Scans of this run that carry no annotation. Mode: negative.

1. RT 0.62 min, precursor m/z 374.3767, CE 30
# over 60%
374.2449
# up to 5%
374.1318 / 374.1555 / 374.3321 / 374.3908

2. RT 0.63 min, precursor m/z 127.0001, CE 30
# over 60%
74.9588 / 77.9038 / 94.8574

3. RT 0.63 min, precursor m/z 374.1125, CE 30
# over 60%
213.1964

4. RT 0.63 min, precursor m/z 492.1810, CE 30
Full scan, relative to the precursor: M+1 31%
# over 60%
116.9273
# 5 to 25%
432.1652

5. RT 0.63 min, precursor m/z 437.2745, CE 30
# over 60%
377.2541
# 25 to 60%
375.2477 / 376.2503
# 5 to 25%
119.0855

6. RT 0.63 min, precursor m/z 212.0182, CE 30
# over 60%
148.1122
# 25 to 60%
92.0493 / 141.0004 / 146.0965
# 5 to 25%
136.0426 / 156.0113

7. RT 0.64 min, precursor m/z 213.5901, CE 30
# over 60%
148.1123 / 149.1156
# 25 to 60%
92.0493 / 146.0966 / 147.1000
# 5 to 25%
93.0527 / 136.0425 / 137.0463 / 138.0382 / 141.0006 / 142.0039 / 142.9959 / 150.1189 / 156.0123 / 157.0144 / 158.0072

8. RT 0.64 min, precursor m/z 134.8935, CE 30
# over 60%
134.8936
# up to 5%
86.0240 / 99.9244

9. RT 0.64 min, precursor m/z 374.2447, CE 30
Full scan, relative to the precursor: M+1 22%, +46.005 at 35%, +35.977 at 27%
# over 60%
374.2449
# up to 5%
93.5585

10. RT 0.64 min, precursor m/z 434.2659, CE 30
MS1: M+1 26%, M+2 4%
# over 60%
374.2450

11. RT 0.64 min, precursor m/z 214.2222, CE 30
# over 60%
148.1124
# 25 to 60%
92.0493 / 142.9960 / 146.0966
# 5 to 25%
138.0383 / 150.1192 / 158.0067

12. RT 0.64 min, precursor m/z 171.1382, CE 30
# over 60%
171.1383
# up to 5%
78.9577 / 82.9105 / 88.9871 / 89.0132 / 99.9244 / 127.1119 / 144.0195 / 144.0556

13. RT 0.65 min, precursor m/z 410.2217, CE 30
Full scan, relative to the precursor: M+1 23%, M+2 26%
# over 60%
217.9980 / 374.2426
# 25 to 60%
79.4293 / 92.2216 / 95.7825 / 100.2742 / 147.3309 / 229.2364

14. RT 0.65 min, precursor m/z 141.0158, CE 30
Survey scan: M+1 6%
# over 60%
141.0192
# 25 to 60%
97.4128

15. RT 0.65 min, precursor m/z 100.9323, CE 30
# over 60%
100.9323
# up to 5%
73.5029 / 87.0178

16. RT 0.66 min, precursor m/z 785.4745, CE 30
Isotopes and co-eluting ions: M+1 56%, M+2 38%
# over 60%
343.9907 / 410.2188
# 25 to 60%
169.9634 / 458.3144 / 689.4906

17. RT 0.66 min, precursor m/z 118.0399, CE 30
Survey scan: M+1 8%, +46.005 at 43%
# over 60%
100.9245 / 118.0398
# 25 to 60%
91.0288

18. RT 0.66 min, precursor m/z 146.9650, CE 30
# over 60%
70.9265 / 93.6117 / 117.1235 / 118.4697 / 120.9877

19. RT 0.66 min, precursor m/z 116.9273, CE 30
# over 60%
116.9273
# 5 to 25%
99.9246

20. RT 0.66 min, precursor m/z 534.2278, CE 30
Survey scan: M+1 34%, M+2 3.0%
# over 60%
115.9196 / 158.9746
# 25 to 60%
100.9321
# 5 to 25%
215.1174 / 215.1410
# up to 5%
116.0290

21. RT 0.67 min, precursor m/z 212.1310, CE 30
# over 60%
148.1122
# 25 to 60%
92.0493 / 141.0004 / 146.0965
# 5 to 25%
134.0273 / 136.0427 / 156.0116

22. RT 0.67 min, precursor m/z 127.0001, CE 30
# over 60%
71.8465 / 101.2865 / 120.5004

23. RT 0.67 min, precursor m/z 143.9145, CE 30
# over 60%
99.9245
# 5 to 25%
143.9147

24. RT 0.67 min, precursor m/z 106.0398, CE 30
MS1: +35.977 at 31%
# over 60%
106.0399
# up to 5%
71.3341 / 77.4717

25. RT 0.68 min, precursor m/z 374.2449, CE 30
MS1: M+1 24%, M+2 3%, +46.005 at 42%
# over 60%
374.2450
# up to 5%
93.5586

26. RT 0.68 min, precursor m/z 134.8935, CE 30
# over 60%
134.8936
# up to 5%
86.0287 / 99.9248

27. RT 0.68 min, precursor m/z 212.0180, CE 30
# over 60%
148.1121
# 25 to 60%
92.0493 / 146.0965
# 5 to 25%
134.0273 / 136.0426 / 141.0004 / 156.0114

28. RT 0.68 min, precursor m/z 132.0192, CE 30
# over 60%
77.0135
# 25 to 60%
91.0289 / 132.0196

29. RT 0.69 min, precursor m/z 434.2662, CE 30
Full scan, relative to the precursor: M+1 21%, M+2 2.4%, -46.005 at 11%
# over 60%
374.2451
# 5 to 25%
388.2609

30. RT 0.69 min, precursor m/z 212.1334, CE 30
# over 60%
148.1122
# 25 to 60%
92.0494 / 141.0005 / 146.0965
# 5 to 25%
136.0426 / 156.0114

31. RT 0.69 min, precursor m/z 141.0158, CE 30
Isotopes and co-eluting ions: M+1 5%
# over 60%
141.0187
# 25 to 60%
86.8713 / 114.0083

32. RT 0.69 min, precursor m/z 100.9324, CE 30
# over 60%
99.9246 / 100.9323
# 5 to 25%
100.9247
# up to 5%
100.9660

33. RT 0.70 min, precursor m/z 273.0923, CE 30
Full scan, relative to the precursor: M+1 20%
# over 60%
93.0334 / 273.0924

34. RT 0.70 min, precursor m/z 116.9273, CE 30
# over 60%
116.9272
# 5 to 25%
99.9246
# up to 5%
90.0085

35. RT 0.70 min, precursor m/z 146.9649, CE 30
# over 60%
121.7213

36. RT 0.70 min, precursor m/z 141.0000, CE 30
# over 60%
82.3745 / 115.4243

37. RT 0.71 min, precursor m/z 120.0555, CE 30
# over 60%
120.0556
# 5 to 25%
71.1179

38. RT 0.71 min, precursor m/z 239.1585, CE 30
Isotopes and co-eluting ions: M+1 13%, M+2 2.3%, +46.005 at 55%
# over 60%
239.1587
# up to 5%
92.9273 / 152.8559 / 157.1250

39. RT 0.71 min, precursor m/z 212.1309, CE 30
# over 60%
148.1122
# 25 to 60%
92.0493 / 141.0004 / 146.0964
# 5 to 25%
136.0426 / 156.0116

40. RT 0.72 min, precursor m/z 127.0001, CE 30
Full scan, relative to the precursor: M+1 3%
# over 60%
79.9778 / 81.0833 / 92.0215 / 103.9387 / 103.9532 / 110.9896 / 111.8813 / 116.9883 / 119.8611

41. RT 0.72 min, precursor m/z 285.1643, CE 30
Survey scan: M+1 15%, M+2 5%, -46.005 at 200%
# over 60%
239.1587
# 25 to 60%
202.9871
# 5 to 25%
174.9927 / 214.8814 / 214.9057 / 217.0022
# up to 5%
89.9204 / 240.9951

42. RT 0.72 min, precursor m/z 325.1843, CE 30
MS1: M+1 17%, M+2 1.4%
# over 60%
325.1844
# up to 5%
183.0113

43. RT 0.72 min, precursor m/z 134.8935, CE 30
# over 60%
134.8936
# up to 5%
70.8891 / 89.9984 / 99.9244

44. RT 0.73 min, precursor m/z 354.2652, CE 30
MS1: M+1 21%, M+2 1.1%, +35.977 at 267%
# over 60%
99.9243 / 220.7417
# 25 to 60%
163.1935 / 327.8965

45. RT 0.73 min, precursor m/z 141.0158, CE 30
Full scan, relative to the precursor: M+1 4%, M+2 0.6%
# over 60%
141.0192
# 25 to 60%
101.8767

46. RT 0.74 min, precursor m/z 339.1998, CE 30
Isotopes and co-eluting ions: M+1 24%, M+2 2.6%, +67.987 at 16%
# over 60%
339.1999
# up to 5%
174.9915 / 183.0118 / 188.0543 / 250.1155 / 293.8289

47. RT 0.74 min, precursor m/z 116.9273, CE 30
# over 60%
116.9272
# 5 to 25%
99.9246
# up to 5%
90.0084

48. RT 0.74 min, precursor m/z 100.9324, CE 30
# over 60%
99.9246 / 100.9322
# 5 to 25%
100.9247
# up to 5%
101.0595

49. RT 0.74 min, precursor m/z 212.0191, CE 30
# over 60%
148.1122
# 25 to 60%
92.0494 / 141.0004 / 146.0965
# 5 to 25%
134.0270 / 136.0426 / 156.0114

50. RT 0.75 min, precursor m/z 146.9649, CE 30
# over 60%
80.0153 / 82.4521 / 88.4526 / 103.4218 / 109.4939 / 109.9346 / 122.2455 / 134.3426

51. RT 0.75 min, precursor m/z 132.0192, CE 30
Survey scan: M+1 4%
# over 60%
77.0131
# 25 to 60%
76.0161 / 91.0289 / 97.9393

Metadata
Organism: Homo sapiens
MS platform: Thermo Q Exactive HF hybrid Orbitrap
Treatment: fatty acid supplementation
Mass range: lowmz
Material: iPSC-derived cardiomyocytes
Time: 12 days
Genotype: wild type
Method: reversed phase C18, negative mode
Project: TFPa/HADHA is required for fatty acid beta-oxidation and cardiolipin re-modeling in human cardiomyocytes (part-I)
